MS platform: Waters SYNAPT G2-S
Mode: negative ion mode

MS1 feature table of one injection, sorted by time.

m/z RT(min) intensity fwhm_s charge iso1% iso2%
195.051 0.70 8.2e4 24 - - -
254.981 0.76 2.8e4 17 - - -
300.038 0.76 5.4e3 12 - - -
101.025 0.76 2.2e3 12 - - -
191.020 0.85 1.0e6 17 1 5 -
111.009 0.85 5.5e5 13 1 4 -
167.021 0.85 2.1e5 13 - - -
173.009 0.85 6.1e4 13 1 7 -
129.019 0.85 5.4e4 17 1 5 -
261.026 0.85 1.6e4 20 - - -
147.030 0.85 6.8e3 20 - - -
175.025 0.85 5.6e3 17 - - -
154.999 0.85 5.0e3 17 - - -
113.024 0.85 3.2e3 17 - - -
216.909 0.91 4.4e4 20 - - -
218.905 0.91 3.9e3 17 - - -
194.928 0.91 3.7e3 17 - - -
338.087 0.91 3.3e3 28 - - -
194.961 0.91 3.0e3 12 - - -
243.063 0.91 2.6e3 17 - - -
153.031 0.91 2.1e3 12 - - -
134.895 0.91 2.0e3 17 - - -
405.027 0.99 3.8e4 15 1 13 -
310.968 0.99 2.4e4 15 1 7 6
332.951 0.99 1.5e4 20 - - -
430.918 0.99 6.6e3 15 - - -
524.978 0.99 6.1e3 12 - - -
452.900 0.99 4.6e3 12 - - -
348.923 0.99 3.8e3 12 - - -
363.880 0.99 2.5e3 17 - - -
341.899 0.99 2.4e3 15 - - -
258.991 0.99 2.0e3 20 - - -
227.997 1.04 1.0e5 20 1 9 4
427.009 1.04 1.2e4 17 - - -
435.957 1.04 6.0e3 15 1 17 -
148.040 1.04 5.9e3 17 - - -
442.004 1.04 5.9e3 17 - - -
347.946 1.04 4.7e3 17 - - -
442.982 1.04 4.1e3 17 - - -
546.958 1.04 3.9e3 17 - - -
448.991 1.04 3.5e3 17 - - -
457.939 1.04 2.5e3 17 - - -
354.932 1.04 1.9e3 17 - - -
128.035 1.10 4.4e3 15 - - -
387.016 1.10 3.7e3 12 - - -
249.007 1.10 2.5e3 15 - - -
222.991 1.18 2.0e4 16 - - -
218.996 1.18 1.4e4 16 1 10 -
204.981 1.18 1.0e4 16 - - -
189.040 1.18 9.2e3 13 - - -
285.061 1.18 4.7e3 16 - - -
279.071 1.18 3.8e3 13 - - -
365.134 1.18 3.7e3 20 - - -
302.051 1.18 3.7e3 16 - - -
342.043 1.18 3.4e3 16 - - -
176.980 1.18 2.2e3 13 - - -
260.023 1.24 1.2e5 16 1 10 -
282.004 1.24 3.5e4 16 1 9 -
214.018 1.24 2.1e4 16 - - -
263.022 1.24 9.0e3 21 - - -
379.972 1.24 4.3e3 16 - - -
180.066 1.24 3.4e3 13 - - -
117.019 1.24 2.7e3 12 - - -
418.108 1.24 2.4e3 12 - - -
190.965 1.24 2.3e3 32 - - -
192.981 1.32 3.9e4 16 - - -
197.068 1.32 5.8e3 16 - - -
243.992 1.32 4.5e3 16 - - -
343.066 1.32 2.1e3 28 - - -
188.986 1.38 8.0e3 16 - - -
113.024 1.38 4.4e3 20 - - -
444.024 1.38 3.8e3 12 - - -
258.044 1.38 3.7e3 16 - - -
205.035 1.38 3.2e3 16 - - -
232.976 1.38 2.5e3 16 - - -
149.046 1.38 1.8e3 16 - - -
324.072 1.46 3.6e4 15 1 14 3
188.002 1.46 3.3e4 12 1 7 -
232.028 1.46 2.3e4 15 1 10 -
175.025 1.46 3.7e3 28 - - -
392.059 1.46 3.3e3 15 - - -
108.045 1.46 2.5e3 20 - - -
280.028 1.46 2.4e3 15 - - -
161.046 1.46 2.3e3 20 - - -
152.071 1.46 2.1e3 15 - - -
382.030 1.46 2.1e3 15 - - -
346.053 1.46 1.9e3 16 - - -
182.046 1.51 2.5e4 16 1 9 -
180.052 1.51 2.0e4 16 - - -
197.045 1.51 1.9e4 20 - - -
138.056 1.51 1.6e4 16 - - -
144.067 1.51 7.6e3 16 - - -
142.051 1.51 6.3e3 16 - - -
163.061 1.51 2.4e3 16 - - -
102.056 1.51 1.8e3 16 - - -
215.104 1.57 1.3e4 15 1 11 -
319.067 1.57 7.6e3 20 - - -
173.093 1.57 1.8e3 20 - - -
181.037 1.65 2.5e4 16 - - -
383.119 1.65 1.3e4 16 - - -
187.109 1.65 6.9e3 20 - - -
219.078 1.65 4.9e3 25 - - -
213.088 1.65 4.0e3 16 - - -
164.072 1.65 2.6e3 16 - - -
382.099 1.65 1.9e3 53 - - -
218.997 1.71 3.9e4 25 1 7 -
315.072 1.71 3.7e3 16 - - -
246.044 1.71 2.5e3 16 - - -
191.056 1.71 2.1e3 17 - - -
161.987 1.79 4.4e4 17 - - -
197.046 1.79 2.0e4 17 - - -
165.042 1.79 1.2e4 24 - - -
270.109 1.79 9.6e3 17 - - -
340.067 1.79 4.4e3 20 - - -
295.984 1.79 2.2e3 17 - - -
227.997 1.85 2.5e5 20 1 8 4
232.976 1.85 1.2e4 17 - - -
158.082 1.85 7.5e3 20 - - -
241.976 1.85 5.1e3 29 - - -
220.976 1.85 4.8e3 20 - - -
173.082 1.85 3.6e3 15 - - -
301.056 1.85 3.6e3 17 - - -
164.035 1.85 3.1e3 20 - - -
147.066 1.85 3.0e3 52 - - -
206.997 1.93 1.6e5 17 - - -
216.981 1.93 7.0e4 12 - - -
278.070 1.93 6.0e4 12 - - -
303.072 1.93 5.2e4 12 - - -
195.052 1.93 3.2e4 12 - - -
148.040 1.93 2.6e4 15 1 8 -
357.082 1.93 2.5e4 15 - - -
393.103 1.93 2.4e4 12 - - -
279.098 1.93 1.8e4 15 - - -
137.024 1.93 1.6e4 20 - - -
274.003 1.93 1.0e4 20 - - -
258.008 1.93 7.8e3 37 - - -
249.007 1.93 7.0e3 20 - - -
161.045 1.93 5.5e3 20 - - -
329.086 1.93 4.8e3 15 - - -
131.035 1.93 3.8e3 20 - - -
354.082 1.93 3.7e3 15 1 22 -
153.019 1.93 2.9e3 15 - - -
333.079 1.93 2.5e3 12 - - -
231.087 1.93 2.2e3 41 - - -
368.098 1.93 2.0e3 15 - - -
419.155 1.93 2.0e3 49 - - -
264.090 1.93 1.8e3 24 - - -
324.072 1.99 3.4e5 12 - - -
246.992 1.99 2.1e5 17 - - -
233.013 1.99 6.3e4 20 - - -
167.035 1.99 3.0e4 17 - - -
343.067 1.99 2.7e4 12 - - -
162.056 1.99 1.4e4 20 - - -
193.035 1.99 1.3e4 17 - - -
123.045 1.99 1.1e4 17 - - -
125.025 1.99 9.4e3 12 - - -
153.056 1.99 6.3e3 20 - - -
145.062 1.99 5.4e3 17 - - -
147.032 1.99 4.1e3 25 - - -
365.048 1.99 3.2e3 20 - - -
389.108 1.99 3.2e3 20 - - -
373.113 1.99 2.6e3 25 - - -
608.067 1.99 2.6e3 12 - - -
401.108 1.99 2.5e3 41 - - -
415.088 1.99 2.2e3 12 - - -
366.082 1.99 2.0e3 29 - - -
375.129 2.05 2.4e5 16 1 14 -
261.008 2.05 1.4e5 20 - - -
361.150 2.05 8.9e4 20 1 16 -
230.997 2.05 3.9e4 16 - - -
204.981 2.05 3.7e4 20 - - -
150.056 2.05 2.8e4 16 - - -
341.090 2.05 2.5e4 16 1 9 -
284.125 2.05 2.3e4 16 - - -
258.992 2.05 2.2e4 16 - - -
227.104 2.05 1.5e4 12 - - -
337.150 2.05 1.4e4 12 - - -
267.098 2.05 1.3e4 12 - - -
363.164 2.05 1.2e4 29 - - -
399.093 2.05 9.6e3 16 - - -
151.040 2.05 7.1e3 16 - - -
288.054 2.05 6.1e3 29 - - -
417.176 2.05 6.1e3 20 - - -
145.051 2.05 4.7e3 20 - - -
162.022 2.05 4.6e3 34 - - -
415.124 2.05 3.7e3 41 - - -
292.085 2.05 3.0e3 25 - - -
187.061 2.05 2.8e3 17 - - -
393.137 2.05 2.5e3 29 - - -
128.035 2.05 2.4e3 29 - - -
391.124 2.05 2.2e3 29 - - -
180.067 2.05 2.1e3 20 - - -
355.067 2.05 2.1e3 37 - - -
290.107 2.05 1.7e3 29 - - -
108.022 2.05 1.7e3 32 - - -
188.987 2.13 9.8e5 20 - - -
109.030 2.13 1.3e5 17 - - -
305.033 2.13 2.7e4 17 - - -
285.145 2.13 1.7e4 17 - - -
137.061 2.13 1.3e4 17 - - -
415.160 2.13 9.7e3 20 1 32 -
157.051 2.13 8.1e3 20 - - -
401.144 2.13 5.7e3 32 - - -
379.160 2.13 5.1e3 41 - - -
285.061 2.13 3.1e3 20 - - -
261.044 2.13 2.6e3 17 - - -
343.103 2.13 2.5e3 42 - - -
393.080 2.13 2.2e3 41 - - -
209.044 2.13 2.1e3 20 - - -
143.071 2.13 2.0e3 25 - - -
295.139 2.13 1.8e3 29 - - -
193.051 2.19 3.8e4 17 - - -
247.028 2.19 2.5e4 20 - - -
175.025 2.19 1.8e4 61 1 8 -
199.098 2.19 1.5e4 17 - - -
359.134 2.19 1.5e4 42 1 17 -
181.051 2.19 1.3e4 32 - - -
215.092 2.19 8.3e3 17 - - -
293.124 2.19 8.1e3 13 - - -
169.087 2.19 7.4e3 25 - - -
179.034 2.19 7.1e3 20 - - -
211.061 2.19 6.5e3 17 - - -
303.144 2.19 5.1e3 17 - - -
213.077 2.19 4.9e3 34 - - -
399.129 2.19 4.5e3 17 - - -
405.175 2.19 4.4e3 22 - - -
333.119 2.19 4.1e3 17 - - -
157.087 2.19 3.7e3 17 - - -
149.061 2.19 3.3e3 29 - - -
304.086 2.19 2.9e3 22 - - -
443.192 2.19 2.8e3 42 1 35 -
445.207 2.19 2.7e3 46 1 21 -
229.018 2.19 2.4e3 17 - - -
228.088 2.19 2.1e3 17 - - -
287.150 2.19 1.8e3 45 - - -
369.082 2.27 2.6e4 17 - - -
357.083 2.27 2.3e4 17 - - -
245.013 2.27 1.9e4 25 - - -
160.041 2.27 1.1e4 17 - - -
259.119 2.27 7.9e3 17 - - -
285.135 2.27 3.6e3 34 - - -
230.103 2.27 3.4e3 17 - - -
429.138 2.27 2.5e3 29 - - -
355.103 2.27 2.3e3 17 - - -
257.103 2.27 1.9e3 41 - - -
404.199 2.27 1.9e3 32 - - -
212.004 2.33 6.6e6 17 - - -
275.023 2.33 1.1e5 17 - - -
203.002 2.33 1.8e4 29 - - -
377.144 2.33 1.0e4 41 - - -
371.098 2.33 9.9e3 37 - - -
195.066 2.33 3.3e3 24 - - -
178.051 2.41 2.2e6 16 - - -
263.104 2.41 1.5e6 12 - - -
145.062 2.41 3.7e5 12 - - -
127.051 2.41 3.0e4 12 - - -
242.013 2.41 2.0e4 20 - - -
383.044 2.41 1.4e4 16 - - -
361.113 2.41 9.6e3 25 - - -
322.093 2.41 8.7e3 29 - - -
128.035 2.41 8.2e3 16 - - -
403.160 2.41 7.7e3 37 1 22 -
233.012 2.41 5.4e3 16 - - -
217.108 2.41 4.9e3 36 - - -
306.102 2.41 4.1e3 29 - - -
241.108 2.41 4.0e3 29 - - -
307.121 2.41 1.9e3 32 - - -
287.023 2.47 5.6e5 17 - - -
241.119 2.47 2.3e5 17 - - -
373.113 2.47 4.9e4 17 1 16 -
357.118 2.47 2.6e4 17 1 17 -
401.180 2.47 1.3e4 25 1 21 -
335.134 2.47 1.1e4 17 - - -
371.134 2.47 9.6e3 17 - - -
395.094 2.47 8.9e3 20 - - -
399.165 2.47 8.8e3 20 1 29 -
197.082 2.47 5.5e3 20 - - -
327.092 2.47 4.7e3 16 - - -
443.157 2.47 2.7e3 20 - - -
153.092 2.47 2.3e3 29 - - -
383.096 2.47 2.2e3 34 - - -
445.135 2.47 1.9e3 24 - - -
250.072 2.53 2.1e4 25 - - -
259.118 2.53 9.5e3 15 - - -
403.196 2.53 8.5e3 37 - - -
369.142 2.53 5.1e3 12 - - -
429.211 2.53 3.2e3 29 - - -
131.036 2.53 2.7e3 25 - - -
281.101 2.53 2.6e3 15 - - -
114.056 2.53 2.1e3 20 - - -
193.036 2.61 3.1e4 17 - - -
215.092 2.61 1.3e4 17 - - -
455.155 2.61 6.0e3 20 - - -
468.186 2.61 4.3e3 29 - - -
237.075 2.61 3.2e3 15 - - -
201.113 2.66 8.3e4 25 - - -
341.124 2.66 2.4e4 25 - - -
193.048 2.66 1.2e4 13 - - -
130.087 2.66 1.1e4 20 - - -
343.139 2.66 1.0e4 17 1 19 -
199.098 2.66 5.0e3 24 - - -
347.134 2.66 4.6e3 32 - - -
415.159 2.66 4.4e3 20 - - -
447.222 2.66 3.7e3 54 - - -
416.166 2.66 3.4e3 13 - - -
225.113 2.66 2.6e3 17 - - -
183.103 2.66 2.2e3 13 - - -
465.196 2.66 2.1e3 42 - - -
203.002 2.74 6.1e5 21 - - -
331.122 2.74 7.6e4 17 - - -
123.045 2.74 5.8e4 17 - - -
350.088 2.74 4.9e4 17 1 18 -
373.114 2.74 4.0e4 17 - - -
345.155 2.74 3.7e4 12 1 15 -
157.087 2.74 1.3e4 20 - - -
230.997 2.74 8.0e3 17 - - -
349.149 2.74 5.0e3 24 - - -
333.120 2.74 4.3e3 24 - - -
419.192 2.74 3.3e3 24 - - -
421.171 2.74 3.1e3 20 - - -
363.129 2.74 2.9e3 17 - - -
308.117 2.74 2.9e3 20 - - -
187.097 2.80 1.0e5 20 - - -
187.008 2.88 6.5e6 15 - - -
107.050 2.88 6.0e5 15 - - -
113.024 2.88 2.3e4 15 - - -
615.209 2.88 1.2e4 17 - - -
173.082 2.88 7.6e3 37 - - -
111.081 2.88 1.9e3 24 - - -
217.017 2.94 7.5e3 12 - - -
195.065 2.94 4.8e3 25 - - -
405.046 2.94 4.6e3 25 - - -
225.075 2.94 2.5e3 28 - - -
397.150 2.94 2.2e3 45 - - -
325.095 3.00 3.6e5 12 1 10 -
339.074 3.00 7.7e4 20 - - -
373.113 3.00 2.2e4 12 - - -
227.090 3.00 1.2e4 20 - - -
359.134 3.00 1.1e4 28 - - -
375.129 3.08 7.2e4 17 1 17 -
401.142 3.08 3.0e4 25 1 17 -
145.062 3.08 2.0e4 17 - - -
397.111 3.08 1.8e4 25 - - -
368.081 3.08 1.0e4 25 - - -
199.097 3.08 5.9e3 25 - - -
165.056 3.08 5.1e3 20 - - -
335.135 3.08 4.6e3 20 - - -
403.195 3.08 3.8e3 17 1 22 -
215.092 3.08 3.8e3 17 - - -
447.222 3.08 3.7e3 17 - - -
221.079 3.08 3.5e3 13 - - -
287.149 3.08 3.4e3 17 - - -
171.103 3.08 2.3e3 20 - - -
127.051 3.08 2.2e3 17 - - -
331.122 3.08 1.9e3 17 - - -
241.108 3.08 1.7e3 28 - - -
185.082 3.14 2.0e5 17 - - -
207.064 3.14 7.3e4 17 - - -
401.181 3.14 2.9e4 17 1 20 -
427.196 3.14 2.5e4 17 1 22 -
141.092 3.14 1.8e4 17 - - -
403.160 3.14 9.1e3 28 - - -
343.139 3.14 4.9e3 17 - - -
157.087 3.14 4.2e3 25 - - -
263.103 3.14 3.6e3 32 1 22 -
469.169 3.14 2.4e3 17 - - -
431.226 3.14 2.4e3 17 - - -
425.142 3.14 2.3e3 28 - - -
443.155 3.14 2.0e3 12 - - -
495.183 3.14 1.8e3 28 1 30 -
217.108 3.22 3.1e4 17 - - -
372.112 3.22 3.0e4 17 - - -
267.135 3.22 1.1e4 20 1 17 -
212.002 3.22 9.8e3 17 - - -
239.090 3.22 9.7e3 20 - - -
206.082 3.22 6.8e3 17 - - -
429.212 3.22 5.7e3 40 1 22 -
357.119 3.22 3.6e3 24 - - -
259.028 3.22 3.5e3 25 - - -
349.150 3.22 3.3e3 17 - - -
303.054 3.22 3.1e3 25 - - -
381.119 3.22 3.1e3 24 - - -
445.172 3.22 2.7e3 25 - - -
162.023 3.22 2.6e3 32 - - -
181.087 3.22 1.8e3 21 - - -
178.051 3.22 1.8e3 45 1 22 -
229.018 3.28 1.6e4 13 - - -
264.088 3.28 5.7e3 32 - - -
341.124 3.28 4.8e3 12 - - -
429.138 3.28 3.8e3 17 - - -
233.043 3.28 2.9e3 20 - - -
185.118 3.28 2.4e3 33 - - -
439.160 3.36 3.6e4 12 1 21 -
363.166 3.36 1.5e4 15 1 19 -
243.124 3.36 8.7e3 24 - - -
321.155 3.36 7.1e3 17 1 16 -
441.173 3.36 3.9e3 15 - - -
285.134 3.36 3.7e3 15 - - -
265.106 3.36 3.5e3 33 - - -
507.148 3.36 2.4e3 15 - - -
